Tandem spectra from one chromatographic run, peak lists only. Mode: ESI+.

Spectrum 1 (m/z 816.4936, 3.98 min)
Product m/z & RA \\
86.048 & 122 \\
136.038 & 999 \\
245.163 & 127 \\
338.194 & 459 \\
473.269 & 284 \\
501.267 & 847 \\
502.268 & 224 \\
572.307 & 641 \\
573.310 & 237 \\
685.394 & 104 \\

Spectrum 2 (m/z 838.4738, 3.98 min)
Product m/z & RA \\
136.037 & 22 \\
163.006 & 23 \\
195.058 & 18 \\
725.386 & 123 \\
726.390 & 39 \\
835.328 & 26 \\
835.411 & 44 \\
835.524 & 22 \\
836.419 & 39 \\
838.476 & 999 \\

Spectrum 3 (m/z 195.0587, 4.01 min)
Product m/z & RA \\
83.011 & 51 \\
108.996 & 38 \\
110.028 & 224 \\
123.002 & 125 \\
138.029 & 999 \\
139.032 & 49 \\
195.059 & 292 \\

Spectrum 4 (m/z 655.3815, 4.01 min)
Product m/z & RA \\
70.012 & 200 \\
183.119 & 607 \\
211.118 & 281 \\
228.146 & 911 \\
281.130 & 999 \\
282.134 & 155 \\
428.210 & 241 \\
429.212 & 76 \\
525.268 & 88 \\
652.373 & 77 \\

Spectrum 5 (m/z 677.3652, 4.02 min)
Product m/z & RA \\
86.048 & 36 \\
120.040 & 24 \\
195.058 & 26 \\
494.269 & 138 \\
495.272 & 41 \\
674.280 & 23 \\
674.329 & 25 \\
675.271 & 31 \\
675.321 & 27 \\
677.365 & 999 \\

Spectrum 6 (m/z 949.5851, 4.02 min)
Product m/z & RA \\
263.155 & 46 \\
291.153 & 29 \\
320.142 & 17 \\
517.340 & 19 \\
602.429 & 20 \\
630.424 & 66 \\
631.428 & 22 \\
802.514 & 19 \\
947.575 & 21 \\
949.586 & 999 \\

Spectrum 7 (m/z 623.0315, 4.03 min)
Product m/z & RA \\
393.961 & 209 \\
413.968 & 117 \\
415.962 & 107 \\
455.981 & 120 \\
475.988 & 144 \\
477.983 & 302 \\
540.002 & 836 \\
541.005 & 89 \\
558.015 & 311 \\
623.034 & 999 \\

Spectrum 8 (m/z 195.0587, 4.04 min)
Product m/z & RA \\
83.011 & 44 \\
110.028 & 204 \\
123.002 & 117 \\
138.028 & 999 \\
139.031 & 60 \\
195.059 & 289 \\

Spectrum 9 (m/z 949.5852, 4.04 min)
Product m/z & RA \\
263.157 & 49 \\
291.152 & 32 \\
521.290 & 48 \\
602.425 & 30 \\
630.421 & 65 \\
631.428 & 25 \\
802.511 & 23 \\
947.442 & 25 \\
947.509 & 24 \\
949.585 & 999 \\

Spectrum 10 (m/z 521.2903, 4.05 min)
Product m/z & RA \\
86.048 & 107 \\
195.058 & 181 \\
295.108 & 324 \\
362.192 & 97 \\
408.202 & 999 \\
409.204 & 174 \\
518.238 & 69 \\
519.209 & 96 \\
519.291 & 64 \\
521.290 & 847 \\

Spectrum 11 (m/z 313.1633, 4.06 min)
Product m/z & RA \\
91.007 & 67 \\
105.026 & 197 \\
117.028 & 78 \\
138.040 & 257 \\
145.065 & 175 \\
152.060 & 71 \\
157.066 & 65 \\
167.085 & 999 \\
227.117 & 66 \\
271.160 & 123 \\

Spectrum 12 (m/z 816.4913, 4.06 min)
Product m/z & RA \\
86.048 & 354 \\
136.039 & 999 \\
159.059 & 294 \\
338.193 & 473 \\
473.268 & 266 \\
501.264 & 652 \\
502.270 & 215 \\
572.305 & 639 \\
813.392 & 223 \\
814.404 & 185 \\

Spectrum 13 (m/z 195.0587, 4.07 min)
Product m/z & RA \\
83.011 & 55 \\
108.996 & 36 \\
110.028 & 228 \\
123.002 & 121 \\
138.028 & 999 \\
139.032 & 60 \\
195.059 & 320 \\

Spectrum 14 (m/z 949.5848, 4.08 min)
Product m/z & RA \\
293.168 & 81 \\
338.193 & 224 \\
406.262 & 113 \\
437.267 & 209 \\
519.347 & 167 \\
520.310 & 195 \\
538.320 & 123 \\
619.381 & 270 \\
708.432 & 233 \\
949.587 & 999 \\

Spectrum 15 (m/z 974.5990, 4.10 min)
Product m/z & RA \\
86.048 & 19 \\
437.265 & 11 \\
521.313 & 11 \\
620.381 & 12 \\
709.435 & 13 \\
861.512 & 28 \\
971.563 & 17 \\
972.504 & 14 \\
972.562 & 22 \\
974.600 & 999 \\

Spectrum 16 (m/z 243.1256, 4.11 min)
Product m/z & RA \\
98.930 & 999 \\
105.025 & 301 \\
116.944 & 378 \\
134.958 & 190 \\
139.049 & 188 \\
172.044 & 117 \\
186.065 & 124 \\
200.041 & 137 \\
227.068 & 134 \\
243.128 & 143 \\

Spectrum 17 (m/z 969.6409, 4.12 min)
Product m/z & RA \\
86.047 & 394 \\
338.193 & 595 \\
437.267 & 800 \\
520.307 & 466 \\
538.323 & 588 \\
619.383 & 999 \\
708.437 & 742 \\
966.516 & 459 \\
967.410 & 373 \\
969.632 & 658 \\

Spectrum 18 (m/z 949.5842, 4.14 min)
Product m/z & RA \\
320.145 & 46 \\
338.193 & 37 \\
406.260 & 66 \\
519.352 & 108 \\
619.380 & 42 \\
630.424 & 78 \\
632.438 & 56 \\
708.437 & 34 \\
947.541 & 36 \\
949.585 & 999 \\

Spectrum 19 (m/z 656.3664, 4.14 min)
Product m/z & RA \\
70.012 & 141 \\
183.118 & 40 \\
229.130 & 999 \\
230.134 & 113 \\
281.131 & 416 \\
282.135 & 85 \\
428.211 & 49 \\

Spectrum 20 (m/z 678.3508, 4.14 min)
Product m/z & RA \\
120.039 & 35 \\
195.060 & 38 \\
229.129 & 37 \\
382.158 & 35 \\
422.200 & 38 \\
495.254 & 82 \\
565.259 & 325 \\
566.267 & 108 \\
676.291 & 40 \\
678.350 & 999 \\

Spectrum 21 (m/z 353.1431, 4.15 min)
Product m/z & RA \\
122.054 & 78 \\
137.021 & 102 \\
148.040 & 78 \\
160.038 & 77 \\
195.058 & 83 \\
269.106 & 79 \\
351.117 & 97 \\
351.160 & 109 \\
351.228 & 90 \\
353.144 & 999 \\

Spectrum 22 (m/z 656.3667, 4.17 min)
Product m/z & RA \\
70.012 & 162 \\
184.078 & 131 \\
195.059 & 208 \\
229.130 & 999 \\
230.134 & 126 \\
281.131 & 555 \\
282.134 & 116 \\
428.211 & 114 \\
654.249 & 108 \\
654.345 & 83 \\

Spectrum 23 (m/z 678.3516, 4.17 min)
Product m/z & RA \\
86.049 & 119 \\
120.039 & 138 \\
195.057 & 184 \\
207.086 & 159 \\
229.129 & 310 \\
565.262 & 310 \\
566.266 & 109 \\
675.362 & 146 \\
676.265 & 127 \\
678.353 & 999 \\

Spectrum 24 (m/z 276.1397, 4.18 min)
Product m/z & RA \\
116.944 & 87 \\
136.038 & 110 \\
137.022 & 109 \\
166.090 & 999 \\
167.092 & 130 \\
216.070 & 89 \\
219.045 & 105 \\
274.066 & 82 \\
274.113 & 86 \\
276.141 & 101 \\

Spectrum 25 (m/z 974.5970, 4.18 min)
Product m/z & RA \\
86.049 & 97 \\
159.057 & 72 \\
377.169 & 74 \\
546.318 & 71 \\
971.420 & 102 \\
971.487 & 113 \\
971.574 & 118 \\
972.495 & 109 \\
972.586 & 116 \\
974.598 & 999 \\

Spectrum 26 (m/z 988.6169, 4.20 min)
Product m/z & RA \\
86.047 & 29 \\
163.003 & 31 \\
310.199 & 28 \\
984.625 & 69 \\
985.530 & 34 \\
985.627 & 87 \\
986.472 & 25 \\
986.533 & 28 \\
986.628 & 66 \\
988.617 & 999 \\

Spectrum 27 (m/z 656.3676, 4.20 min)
Product m/z & RA \\
70.012 & 138 \\
163.006 & 113 \\
183.118 & 83 \\
195.059 & 157 \\
229.130 & 999 \\
230.134 & 94 \\
281.130 & 528 \\
282.132 & 85 \\
654.301 & 87 \\
654.362 & 94 \\

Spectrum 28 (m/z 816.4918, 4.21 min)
Product m/z & RA \\
86.047 & 271 \\
136.038 & 999 \\
338.196 & 300 \\
473.270 & 322 \\
501.268 & 363 \\
502.255 & 296 \\
572.307 & 331 \\
573.298 & 274 \\
813.431 & 237 \\
814.449 & 181 \\

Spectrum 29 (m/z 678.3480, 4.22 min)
Product m/z & RA \\
80.986 & 80 \\
195.058 & 187 \\
210.085 & 79 \\
229.129 & 190 \\
495.253 & 132 \\
565.260 & 335 \\
566.268 & 165 \\
676.254 & 103 \\
676.339 & 135 \\
678.349 & 999 \\

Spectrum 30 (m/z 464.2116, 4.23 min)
Product m/z & RA \\
136.038 & 118 \\
187.056 & 999 \\
188.059 & 145 \\
193.105 & 72 \\
195.058 & 75 \\
221.103 & 82 \\
246.126 & 78 \\
255.129 & 198 \\
439.216 & 48 \\
464.212 & 331 \\

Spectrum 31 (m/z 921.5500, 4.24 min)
Product m/z & RA \\
86.047 & 57 \\
136.037 & 35 \\
195.059 & 37 \\
267.189 & 55 \\
774.485 & 57 \\
918.494 & 86 \\
919.364 & 47 \\
919.434 & 42 \\
919.502 & 64 \\
921.552 & 999 \\

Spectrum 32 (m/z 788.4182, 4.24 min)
Product m/z & RA \\
86.047 & 51 \\
136.038 & 50 \\
195.058 & 73 \\
211.117 & 34 \\
717.384 & 99 \\
785.401 & 57 \\
786.297 & 58 \\
786.393 & 57 \\
786.424 & 65 \\
788.420 & 999 \\

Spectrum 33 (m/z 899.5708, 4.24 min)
Product m/z & RA \\
86.048 & 139 \\
241.132 & 80 \\
320.146 & 376 \\
326.230 & 109 \\
354.225 & 999 \\
355.230 & 182 \\
467.317 & 857 \\
468.320 & 185 \\
580.406 & 238 \\
581.408 & 90 \\

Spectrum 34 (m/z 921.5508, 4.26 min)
Product m/z & RA \\
120.041 & 30 \\
136.037 & 30 \\
354.227 & 34 \\
590.359 & 25 \\
774.474 & 52 \\
775.484 & 24 \\
918.394 & 25 \\
918.500 & 70 \\
919.503 & 85 \\
921.553 & 999 \\

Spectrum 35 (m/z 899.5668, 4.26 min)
Product m/z & RA \\
216.075 & 154 \\
320.145 & 290 \\
321.147 & 122 \\
326.231 & 118 \\
354.227 & 958 \\
355.228 & 216 \\
467.316 & 999 \\
468.317 & 199 \\
580.407 & 244 \\
581.302 & 115 \\

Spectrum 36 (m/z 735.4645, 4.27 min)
Product m/z & RA \\
86.048 & 122 \\
195.057 & 134 \\
229.129 & 144 \\
620.366 & 104 \\
622.380 & 122 \\
732.284 & 90 \\
732.433 & 85 \\
733.342 & 285 \\
733.453 & 738 \\
735.467 & 999 \\

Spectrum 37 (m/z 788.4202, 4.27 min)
Product m/z & RA \\
86.046 & 103 \\
163.005 & 65 \\
195.061 & 114 \\
717.383 & 94 \\
785.285 & 98 \\
785.356 & 103 \\
786.292 & 146 \\
786.370 & 132 \\
786.449 & 106 \\
788.423 & 999 \\

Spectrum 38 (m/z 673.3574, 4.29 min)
Product m/z & RA \\
86.047 & 26 \\
120.039 & 58 \\
195.059 & 80 \\
295.142 & 27 \\
333.163 & 23 \\
371.156 & 153 \\
670.328 & 55 \\
671.248 & 47 \\
671.313 & 32 \\
673.358 & 999 \\

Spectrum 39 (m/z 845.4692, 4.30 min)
Product m/z & RA \\
86.048 & 34 \\
136.035 & 34 \\
195.058 & 999 \\
196.060 & 67 \\
483.280 & 40 \\
842.374 & 39 \\
842.418 & 44 \\
843.430 & 36 \\
843.494 & 33 \\
845.481 & 577 \\

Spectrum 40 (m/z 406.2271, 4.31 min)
Product m/z & RA \\
95.998 & 192 \\
108.000 & 187 \\
174.059 & 152 \\
195.057 & 214 \\
240.078 & 162 \\
388.214 & 220 \\
404.140 & 230 \\
404.172 & 292 \\
404.212 & 461 \\
406.228 & 999 \\

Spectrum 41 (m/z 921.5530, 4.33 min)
Product m/z & RA \\
86.048 & 57 \\
195.059 & 38 \\
211.192 & 36 \\
223.190 & 39 \\
267.187 & 196 \\
320.145 & 52 \\
483.276 & 44 \\
774.482 & 38 \\
918.498 & 38 \\
921.550 & 999 \\

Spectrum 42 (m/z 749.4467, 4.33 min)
Product m/z & RA \\
437.265 & 7 \\
523.271 & 17 \\
590.352 & 17 \\
618.345 & 10 \\
636.358 & 135 \\
637.361 & 41 \\
638.361 & 10 \\
705.413 & 11 \\
731.429 & 8 \\
749.446 & 999 \\

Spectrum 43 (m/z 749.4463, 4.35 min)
Product m/z & RA \\
235.120 & 10 \\
523.269 & 22 \\
590.354 & 19 \\
618.345 & 15 \\
636.359 & 167 \\
637.362 & 44 \\
638.364 & 14 \\
705.421 & 19 \\
731.440 & 9 \\
749.446 & 999 \\

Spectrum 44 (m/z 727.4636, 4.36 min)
Product m/z & RA \\
72.029 & 144 \\
295.147 & 244 \\
313.159 & 513 \\
384.239 & 143 \\
394.223 & 700 \\
395.226 & 170 \\
412.234 & 999 \\
413.239 & 248 \\
483.276 & 783 \\
484.279 & 233 \\

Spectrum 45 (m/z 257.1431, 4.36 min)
Product m/z & RA \\
98.929 & 251 \\
105.026 & 999 \\
116.945 & 168 \\
124.023 & 350 \\
137.032 & 390 \\
153.066 & 855 \\
187.062 & 114 \\
228.102 & 197 \\
255.090 & 102 \\
257.143 & 705 \\

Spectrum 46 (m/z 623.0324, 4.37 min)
Product m/z & RA \\
173.060 & 163 \\
393.960 & 163 \\
413.969 & 152 \\
415.966 & 136 \\
455.978 & 131 \\
475.986 & 186 \\
477.986 & 354 \\
540.002 & 879 \\
558.013 & 339 \\
623.033 & 999 \\

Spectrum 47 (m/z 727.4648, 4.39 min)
Product m/z & RA \\
295.147 & 257 \\
313.159 & 479 \\
384.237 & 175 \\
394.223 & 659 \\
395.229 & 162 \\
398.232 & 269 \\
412.235 & 999 \\
413.236 & 210 \\
483.275 & 815 \\
484.278 & 268 \\

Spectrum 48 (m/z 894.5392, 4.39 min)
Product m/z & RA \\
327.212 & 23 \\
328.214 & 13 \\
354.228 & 15 \\
398.232 & 15 \\
467.318 & 15 \\
747.466 & 41 \\
748.470 & 18 \\
891.424 & 12 \\
892.524 & 14 \\
894.540 & 999 \\

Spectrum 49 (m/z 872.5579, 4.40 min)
Product m/z & RA \\
86.048 & 113 \\
320.145 & 465 \\
321.150 & 82 \\
327.213 & 999 \\
328.216 & 139 \\
433.236 & 122 \\
440.305 & 919 \\
441.308 & 230 \\
553.393 & 190 \\
554.397 & 74 \\

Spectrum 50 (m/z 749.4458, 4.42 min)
Product m/z & RA \\
195.057 & 24 \\
398.233 & 23 \\
523.273 & 21 \\
590.352 & 22 \\
618.344 & 20 \\
636.360 & 182 \\
637.361 & 51 \\
746.454 & 25 \\
747.426 & 18 \\
749.446 & 999 \\

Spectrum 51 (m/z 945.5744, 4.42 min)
Product m/z & RA \\
120.040 & 10 \\
195.057 & 17 \\
320.144 & 10 \\
491.285 & 12 \\
591.352 & 11 \\
832.481 & 24 \\
833.493 & 16 \\
942.445 & 11 \\
943.486 & 14 \\
945.573 & 999 \\

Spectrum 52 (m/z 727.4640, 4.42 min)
Product m/z & RA \\
72.029 & 149 \\
120.038 & 143 \\
245.163 & 152 \\
295.149 & 250 \\
313.160 & 547 \\
394.223 & 681 \\
412.234 & 999 \\
413.239 & 216 \\
483.275 & 808 \\
484.277 & 245 \\

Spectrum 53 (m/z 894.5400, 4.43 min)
Product m/z & RA \\
86.048 & 29 \\
120.040 & 39 \\
136.038 & 31 \\
195.057 & 33 \\
216.077 & 26 \\
747.455 & 40 \\
748.472 & 28 \\
891.429 & 26 \\
892.520 & 55 \\
894.540 & 999 \\

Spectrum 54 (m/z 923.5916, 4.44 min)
Product m/z & RA \\
309.164 & 570 \\
408.240 & 537 \\
491.281 & 906 \\
492.285 & 243 \\
509.292 & 555 \\
590.354 & 999 \\
591.357 & 335 \\
608.366 & 357 \\
679.406 & 775 \\
680.410 & 289 \\

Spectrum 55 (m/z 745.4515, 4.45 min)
Product m/z & RA \\
195.059 & 16 \\
412.235 & 10 \\
421.233 & 8 \\
483.276 & 10 \\
534.322 & 14 \\
545.367 & 13 \\
636.359 & 19 \\
688.428 & 21 \\
689.429 & 11 \\
745.453 & 999 \\

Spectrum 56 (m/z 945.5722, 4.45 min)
Product m/z & RA \\
183.118 & 8 \\
393.237 & 17 \\
451.283 & 8 \\
492.283 & 9 \\
633.401 & 10 \\
680.413 & 10 \\
832.490 & 34 \\
833.490 & 15 \\
942.438 & 8 \\
945.574 & 999 \\

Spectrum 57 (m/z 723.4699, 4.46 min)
Product m/z & RA \\
86.048 & 331 \\
173.060 & 400 \\
286.159 & 75 \\
297.202 & 112 \\
325.197 & 999 \\
326.201 & 225 \\
412.235 & 51 \\
438.289 & 650 \\
439.292 & 140 \\
551.377 & 79 \\

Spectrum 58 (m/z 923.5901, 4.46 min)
Product m/z & RA \\
309.163 & 696 \\
408.240 & 536 \\
491.282 & 901 \\
492.288 & 187 \\
509.295 & 465 \\
590.354 & 999 \\
591.359 & 317 \\
608.365 & 359 \\
679.406 & 720 \\
680.407 & 285 \\

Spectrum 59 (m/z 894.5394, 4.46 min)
Product m/z & RA \\
239.153 & 17 \\
327.211 & 20 \\
352.242 & 15 \\
412.233 & 12 \\
441.311 & 14 \\
465.337 & 12 \\
747.468 & 64 \\
748.465 & 18 \\
892.514 & 27 \\
894.541 & 999 \\

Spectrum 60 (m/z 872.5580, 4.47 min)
Product m/z & RA \\
86.049 & 94 \\
320.145 & 513 \\
321.148 & 102 \\
327.212 & 999 \\
328.217 & 183 \\
433.237 & 73 \\
440.305 & 988 \\
441.308 & 266 \\
553.395 & 249 \\
554.399 & 92 \\

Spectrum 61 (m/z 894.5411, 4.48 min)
Product m/z & RA \\
320.146 & 21 \\
327.214 & 13 \\
328.218 & 11 \\
352.247 & 17 \\
441.306 & 12 \\
465.342 & 17 \\
747.466 & 55 \\
748.466 & 28 \\
892.517 & 13 \\
894.539 & 999 \\

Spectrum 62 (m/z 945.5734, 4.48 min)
Product m/z & RA \\
86.049 & 10 \\
136.037 & 10 \\
195.058 & 10 \\
309.162 & 11 \\
327.216 & 10 \\
440.305 & 9 \\
591.359 & 13 \\
680.405 & 12 \\
832.488 & 26 \\
945.573 & 999 \\

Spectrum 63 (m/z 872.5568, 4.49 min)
Product m/z & RA \\
86.048 & 113 \\
320.144 & 449 \\
321.148 & 72 \\
327.213 & 999 \\
328.216 & 178 \\
433.238 & 66 \\
440.304 & 777 \\
441.307 & 173 \\
553.394 & 220 \\
554.396 & 61 \\

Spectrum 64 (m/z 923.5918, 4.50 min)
Product m/z & RA \\
309.164 & 705 \\
408.240 & 626 \\
491.280 & 803 \\
492.287 & 260 \\
509.291 & 636 \\
590.354 & 999 \\
591.355 & 350 \\
608.365 & 338 \\
679.405 & 666 \\
680.409 & 225 \\

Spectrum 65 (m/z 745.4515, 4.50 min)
Product m/z & RA \\
173.059 & 35 \\
195.060 & 75 \\
235.119 & 48 \\
337.220 & 41 \\
437.185 & 300 \\
438.186 & 60 \\
483.284 & 32 \\
636.355 & 41 \\
742.283 & 28 \\
745.451 & 999 \\

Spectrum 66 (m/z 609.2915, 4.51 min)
Product m/z & RA \\
107.042 & 43 \\
119.044 & 556 \\
120.048 & 57 \\
129.016 & 35 \\
135.042 & 238 \\
138.029 & 32 \\
195.059 & 999 \\
196.062 & 107 \\
415.203 & 38 \\

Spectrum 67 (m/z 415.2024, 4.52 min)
Product m/z & RA \\
91.007 & 36 \\
107.042 & 107 \\
119.044 & 999 \\
120.048 & 105 \\
133.026 & 45 \\
135.042 & 147 \\
259.103 & 115 \\
353.189 & 93 \\
371.199 & 198 \\
372.202 & 53 \\

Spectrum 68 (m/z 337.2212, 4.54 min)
Product m/z & RA \\
151.041 & 68 \\
187.045 & 59 \\
195.057 & 81 \\
239.066 & 50 \\
242.092 & 54 \\
254.087 & 67 \\
266.105 & 64 \\
280.115 & 56 \\
335.130 & 88 \\
337.220 & 999 \\

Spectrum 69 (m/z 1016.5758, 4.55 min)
Product m/z & RA \\
320.144 & 16 \\
484.288 & 14 \\
491.278 & 15 \\
590.347 & 23 \\
687.412 & 14 \\
945.540 & 17 \\
946.541 & 16 \\
1013.580 & 17 \\
1014.621 & 18 \\
1016.576 & 999 \\

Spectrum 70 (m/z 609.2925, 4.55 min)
Product m/z & RA \\
119.044 & 511 \\
120.048 & 54 \\
135.042 & 218 \\
138.030 & 37 \\
195.059 & 999 \\
196.061 & 115 \\
337.219 & 48 \\
415.204 & 36 \\

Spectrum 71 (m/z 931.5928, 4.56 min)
Product m/z & RA \\
320.146 & 9 \\
325.198 & 13 \\
337.217 & 10 \\
377.170 & 17 \\
438.292 & 9 \\
818.509 & 21 \\
928.577 & 18 \\
929.447 & 9 \\
929.576 & 29 \\
931.594 & 999 \\

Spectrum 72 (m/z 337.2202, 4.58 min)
Product m/z & RA \\
147.042 & 73 \\
152.108 & 123 \\
195.059 & 133 \\
212.056 & 129 \\
225.076 & 117 \\
309.196 & 72 \\
335.129 & 115 \\
335.166 & 82 \\
335.198 & 73 \\
337.219 & 999 \\

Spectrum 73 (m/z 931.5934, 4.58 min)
Product m/z & RA \\
295.189 & 9 \\
377.170 & 9 \\
438.284 & 9 \\
477.299 & 10 \\
666.426 & 11 \\
818.503 & 25 \\
819.508 & 11 \\
928.557 & 10 \\
929.575 & 16 \\
931.593 & 999 \\

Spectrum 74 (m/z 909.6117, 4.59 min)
Product m/z & RA \\
182.087 & 510 \\
295.184 & 923 \\
394.260 & 704 \\
477.302 & 913 \\
495.313 & 483 \\
576.375 & 999 \\
577.378 & 324 \\
594.384 & 365 \\
665.427 & 766 \\
666.429 & 273 \\

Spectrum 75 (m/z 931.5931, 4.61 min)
Product m/z & RA \\
86.048 & 13 \\
325.196 & 34 \\
326.199 & 14 \\
377.171 & 51 \\
378.173 & 21 \\
438.289 & 30 \\
439.293 & 16 \\
818.511 & 29 \\
928.580 & 14 \\
931.594 & 999 \\

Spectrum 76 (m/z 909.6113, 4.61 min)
Product m/z & RA \\
182.087 & 437 \\
295.184 & 814 \\
394.259 & 650 \\
477.302 & 811 \\
495.313 & 527 \\
576.375 & 999 \\
577.378 & 294 \\
594.386 & 392 \\
665.426 & 729 \\
666.431 & 332 \\

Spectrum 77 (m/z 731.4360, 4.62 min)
Product m/z & RA \\
337.219 & 16 \\
437.265 & 14 \\
505.258 & 32 \\
506.257 & 12 \\
572.341 & 24 \\
573.347 & 12 \\
618.346 & 192 \\
619.352 & 53 \\
620.350 & 10 \\
731.436 & 999 \\

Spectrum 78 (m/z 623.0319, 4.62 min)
Product m/z & RA \\
351.946 & 92 \\
393.960 & 168 \\
415.961 & 130 \\
455.978 & 132 \\
475.987 & 179 \\
477.983 & 336 \\
540.003 & 858 \\
541.007 & 89 \\
558.013 & 305 \\
623.034 & 999 \\

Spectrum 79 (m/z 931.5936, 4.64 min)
Product m/z & RA \\
86.048 & 22 \\
325.196 & 65 \\
326.198 & 20 \\
377.171 & 97 \\
378.174 & 48 \\
438.289 & 61 \\
439.291 & 37 \\
552.385 & 18 \\
818.509 & 23 \\
931.594 & 999 \\

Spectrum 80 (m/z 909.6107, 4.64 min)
Product m/z & RA \\
182.087 & 579 \\
295.184 & 977 \\
394.260 & 836 \\
477.301 & 896 \\
495.313 & 507 \\
576.375 & 999 \\
577.379 & 350 \\
594.386 & 360 \\
665.427 & 882 \\
666.427 & 306 \\

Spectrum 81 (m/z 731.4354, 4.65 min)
Product m/z & RA \\
195.059 & 31 \\
505.264 & 20 \\
600.333 & 15 \\
618.348 & 197 \\
619.354 & 56 \\
620.354 & 16 \\
728.394 & 14 \\
729.279 & 19 \\
729.475 & 13 \\
731.435 & 999 \\

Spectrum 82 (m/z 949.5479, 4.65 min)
Product m/z & RA \\
293.168 & 16 \\
320.144 & 32 \\
377.174 & 17 \\
403.260 & 17 \\
406.260 & 28 \\
519.351 & 25 \\
632.438 & 17 \\
903.534 & 16 \\
947.558 & 23 \\
949.548 & 999 \\

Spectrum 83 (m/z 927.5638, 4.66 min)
Product m/z & RA \\
86.048 & 105 \\
325.197 & 479 \\
377.171 & 999 \\
378.174 & 213 \\
438.289 & 607 \\
439.292 & 166 \\
490.261 & 104 \\
551.379 & 170 \\
576.373 & 115 \\
665.427 & 108 \\

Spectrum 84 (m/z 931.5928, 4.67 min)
Product m/z & RA \\
86.048 & 26 \\
325.198 & 71 \\
326.200 & 25 \\
377.171 & 121 \\
378.175 & 65 \\
438.290 & 61 \\
439.291 & 32 \\
818.505 & 27 \\
928.564 & 30 \\
931.594 & 999 \\

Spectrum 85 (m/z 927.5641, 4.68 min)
Product m/z & RA \\
86.049 & 138 \\
325.197 & 510 \\
377.170 & 999 \\
378.174 & 191 \\
438.288 & 546 \\
439.292 & 161 \\
551.378 & 164 \\
576.374 & 169 \\
665.424 & 194 \\
927.563 & 471 \\

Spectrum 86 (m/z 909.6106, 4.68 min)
Product m/z & RA \\
182.087 & 483 \\
295.183 & 846 \\
394.260 & 676 \\
477.301 & 815 \\
495.313 & 614 \\
576.373 & 999 \\
577.375 & 316 \\
594.386 & 314 \\
665.425 & 663 \\
666.430 & 269 \\

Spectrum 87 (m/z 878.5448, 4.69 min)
Product m/z & RA \\
163.007 & 6 \\
182.088 & 8 \\
195.055 & 6 \\
312.217 & 8 \\
320.141 & 6 \\
731.472 & 69 \\
732.476 & 34 \\
875.502 & 6 \\
876.527 & 24 \\
878.546 & 999 \\

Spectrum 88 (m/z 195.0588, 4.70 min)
Product m/z & RA \\
83.011 & 63 \\
108.996 & 34 \\
110.028 & 229 \\
123.002 & 126 \\
138.029 & 999 \\
139.031 & 55 \\
195.059 & 273 \\

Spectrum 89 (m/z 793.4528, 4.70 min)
Product m/z & RA \\
86.048 & 14 \\
195.057 & 13 \\
320.142 & 17 \\
337.260 & 17 \\
477.296 & 7 \\
646.380 & 160 \\
647.382 & 52 \\
648.382 & 14 \\
791.474 & 22 \\
793.453 & 999 \\

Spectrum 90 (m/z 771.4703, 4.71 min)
Product m/z & RA \\
70.012 & 38 \\
86.048 & 150 \\
155.047 & 182 \\
223.082 & 44 \\
320.145 & 999 \\
321.148 & 201 \\
339.213 & 170 \\
340.215 & 39 \\
433.237 & 41 \\
452.304 & 49 \\

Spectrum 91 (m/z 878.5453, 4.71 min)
Product m/z & RA \\
86.047 & 21 \\
195.061 & 19 \\
320.151 & 27 \\
325.195 & 17 \\
425.308 & 15 \\
731.464 & 69 \\
732.475 & 29 \\
875.454 & 26 \\
876.490 & 109 \\
878.544 & 999 \\

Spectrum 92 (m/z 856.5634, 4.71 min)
Product m/z & RA \\
86.048 & 182 \\
155.047 & 163 \\
198.121 & 113 \\
311.217 & 999 \\
312.222 & 195 \\
320.145 & 539 \\
424.308 & 935 \\
425.313 & 271 \\
537.397 & 176 \\
538.402 & 113 \\

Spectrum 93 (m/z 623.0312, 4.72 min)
Product m/z & RA \\
195.058 & 87 \\
393.959 & 138 \\
415.960 & 106 \\
455.980 & 138 \\
475.988 & 148 \\
477.983 & 290 \\
540.002 & 792 \\
541.011 & 82 \\
558.012 & 285 \\
623.031 & 999 \\

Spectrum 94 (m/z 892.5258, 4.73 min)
Product m/z & RA \\
320.143 & 10 \\
321.145 & 6 \\
325.196 & 7 \\
326.201 & 5 \\
438.287 & 7 \\
745.451 & 69 \\
746.454 & 25 \\
747.459 & 8 \\
892.525 & 999 \\

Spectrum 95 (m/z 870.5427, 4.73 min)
Product m/z & RA \\
86.048 & 200 \\
155.047 & 120 \\
319.161 & 146 \\
320.145 & 904 \\
321.148 & 149 \\
325.197 & 787 \\
326.200 & 134 \\
438.288 & 999 \\
439.292 & 255 \\
551.378 & 232 \\

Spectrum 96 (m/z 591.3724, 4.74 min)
Product m/z & RA \\
195.058 & 94 \\
196.062 & 30 \\
313.258 & 42 \\
365.190 & 143 \\
366.200 & 30 \\
432.273 & 55 \\
478.282 & 549 \\
479.281 & 119 \\
588.330 & 26 \\
591.371 & 999 \\

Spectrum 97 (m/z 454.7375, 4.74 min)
Product m/z & RA \\
120.040 & 496 \\
329.680 & 79 \\
332.178 & 67 \\
352.687 & 440 \\
353.190 & 169 \\
358.197 & 106 \\
381.199 & 999 \\
381.701 & 445 \\
382.203 & 142 \\
454.742 & 349 \\

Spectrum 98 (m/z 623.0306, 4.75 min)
Product m/z & RA \\
393.960 & 162 \\
413.966 & 89 \\
415.963 & 96 \\
455.980 & 160 \\
475.990 & 144 \\
477.984 & 237 \\
540.002 & 779 \\
541.006 & 88 \\
558.013 & 218 \\
623.032 & 999 \\

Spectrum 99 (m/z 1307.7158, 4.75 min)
Product m/z & RA \\
320.143 & 122 \\
438.290 & 138 \\
483.248 & 91 \\
542.319 & 129 \\
735.346 & 121 \\
736.344 & 92 \\
892.526 & 433 \\
893.524 & 145 \\
894.533 & 93 \\
1307.714 & 999 \\

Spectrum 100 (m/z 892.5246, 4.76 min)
Product m/z & RA \\
320.145 & 9 \\
325.198 & 7 \\
438.289 & 6 \\
439.290 & 5 \\
745.451 & 74 \\
746.455 & 27 \\
747.456 & 6 \\
892.525 & 999 \\

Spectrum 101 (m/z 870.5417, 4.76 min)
Product m/z & RA \\
86.048 & 247 \\
155.047 & 135 \\
297.200 & 92 \\
320.145 & 999 \\
321.148 & 159 \\
325.197 & 884 \\
326.200 & 136 \\
438.288 & 945 \\
439.291 & 233 \\
551.378 & 200 \\

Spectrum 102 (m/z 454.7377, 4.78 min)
Product m/z & RA \\
120.039 & 613 \\
329.683 & 92 \\
352.686 & 610 \\
353.185 & 126 \\
353.688 & 90 \\
358.194 & 168 \\
381.199 & 999 \\
381.701 & 492 \\
382.199 & 96 \\
454.738 & 441 \\

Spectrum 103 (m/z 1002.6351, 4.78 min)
Product m/z & RA \\
275.119 & 340 \\
388.213 & 710 \\
487.287 & 637 \\
570.326 & 810 \\
588.339 & 558 \\
669.400 & 999 \\
670.405 & 492 \\
687.411 & 337 \\
758.449 & 810 \\
1000.595 & 353 \\

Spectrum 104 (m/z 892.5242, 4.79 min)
Product m/z & RA \\
195.059 & 7 \\
235.121 & 19 \\
320.144 & 34 \\
325.198 & 7 \\
348.213 & 15 \\
352.247 & 8 \\
461.306 & 14 \\
745.450 & 76 \\
746.456 & 24 \\
892.525 & 999 \\

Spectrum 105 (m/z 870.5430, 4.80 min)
Product m/z & RA \\
86.048 & 276 \\
155.048 & 129 \\
320.145 & 999 \\
321.148 & 166 \\
325.197 & 802 \\
326.202 & 156 \\
433.240 & 107 \\
438.289 & 906 \\
439.293 & 222 \\
551.380 & 243 \\

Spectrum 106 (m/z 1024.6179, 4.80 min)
Product m/z & RA \\
195.059 & 16 \\
295.187 & 17 \\
438.283 & 17 \\
477.305 & 24 \\
576.376 & 25 \\
665.420 & 25 \\
1020.572 & 20 \\
1021.553 & 42 \\
1022.576 & 41 \\
1024.617 & 999 \\

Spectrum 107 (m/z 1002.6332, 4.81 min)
Product m/z & RA \\
388.213 & 322 \\
487.284 & 305 \\
570.328 & 288 \\
588.338 & 203 \\
669.402 & 433 \\
670.403 & 186 \\
758.452 & 343 \\
998.568 & 530 \\
999.567 & 999 \\
1000.575 & 431 \\

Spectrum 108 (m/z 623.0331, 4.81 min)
Product m/z & RA \\
393.958 & 175 \\
413.968 & 115 \\
415.964 & 129 \\
455.981 & 128 \\
475.988 & 155 \\
477.982 & 338 \\
540.003 & 771 \\
541.005 & 108 \\
558.014 & 274 \\
623.032 & 999 \\

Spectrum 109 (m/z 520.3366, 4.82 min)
Product m/z & RA \\
86.048 & 43 \\
104.063 & 180 \\
124.960 & 66 \\
184.043 & 999 \\
185.046 & 60 \\
502.326 & 32 \\
520.336 & 145 \\

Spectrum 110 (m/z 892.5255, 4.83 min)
Product m/z & RA \\
235.120 & 89 \\
320.145 & 147 \\
321.148 & 27 \\
348.215 & 78 \\
349.209 & 23 \\
461.306 & 74 \\
462.304 & 30 \\
745.450 & 73 \\
746.455 & 34 \\
892.524 & 999 \\

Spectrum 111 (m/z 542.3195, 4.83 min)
Product m/z & RA \\
86.048 & 58 \\
104.062 & 235 \\
146.946 & 215 \\
195.059 & 52 \\
337.257 & 151 \\
439.213 & 36 \\
483.242 & 999 \\
484.246 & 275 \\
485.248 & 48 \\
542.318 & 157 \\

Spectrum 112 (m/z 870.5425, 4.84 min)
Product m/z & RA \\
86.048 & 276 \\
155.047 & 148 \\
320.145 & 987 \\
321.150 & 198 \\
325.197 & 851 \\
326.200 & 179 \\
433.236 & 137 \\
438.288 & 999 \\
439.294 & 236 \\
551.376 & 174 \\

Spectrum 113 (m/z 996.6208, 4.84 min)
Product m/z & RA \\
465.270 & 32 \\
487.283 & 25 \\
520.336 & 43 \\
542.318 & 32 \\
570.329 & 26 \\
578.353 & 29 \\
588.337 & 27 \\
758.455 & 30 \\
883.544 & 29 \\
996.622 & 999 \\

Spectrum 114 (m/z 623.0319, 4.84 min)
Product m/z & RA \\
331.940 & 96 \\
393.960 & 153 \\
413.968 & 106 \\
415.964 & 118 \\
455.980 & 115 \\
475.988 & 149 \\
477.982 & 331 \\
540.004 & 817 \\
558.013 & 314 \\
623.033 & 999 \\

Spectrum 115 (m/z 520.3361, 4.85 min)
Product m/z & RA \\
86.048 & 59 \\
104.062 & 162 \\
124.960 & 58 \\
184.043 & 999 \\
185.046 & 53 \\
502.323 & 32 \\
520.337 & 120 \\

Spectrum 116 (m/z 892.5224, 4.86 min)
Product m/z & RA \\
235.120 & 66 \\
320.146 & 105 \\
321.153 & 25 \\
348.217 & 46 \\
351.212 & 45 \\
461.306 & 46 \\
477.298 & 24 \\
745.449 & 71 \\
746.456 & 32 \\
892.524 & 999 \\

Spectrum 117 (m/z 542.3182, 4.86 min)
Product m/z & RA \\
104.062 & 210 \\
146.946 & 422 \\
195.058 & 142 \\
337.260 & 340 \\
338.259 & 84 \\
483.243 & 999 \\
484.246 & 253 \\
539.221 & 52 \\
539.287 & 65 \\
542.318 & 187 \\

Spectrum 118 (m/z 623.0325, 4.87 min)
Product m/z & RA \\
331.938 & 85 \\
393.959 & 107 \\
415.963 & 130 \\
455.977 & 128 \\
475.987 & 114 \\
477.984 & 348 \\
540.002 & 795 \\
541.007 & 103 \\
558.014 & 252 \\
623.032 & 999 \\

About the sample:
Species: Pseudomonas fluorescens
MS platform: impact HD
Sample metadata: time: day 1; material: ground coffee culture extract; extract: 50% methanol in water
Study: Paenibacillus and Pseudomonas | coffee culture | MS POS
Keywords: Coffee, Microbial culture
MassIVE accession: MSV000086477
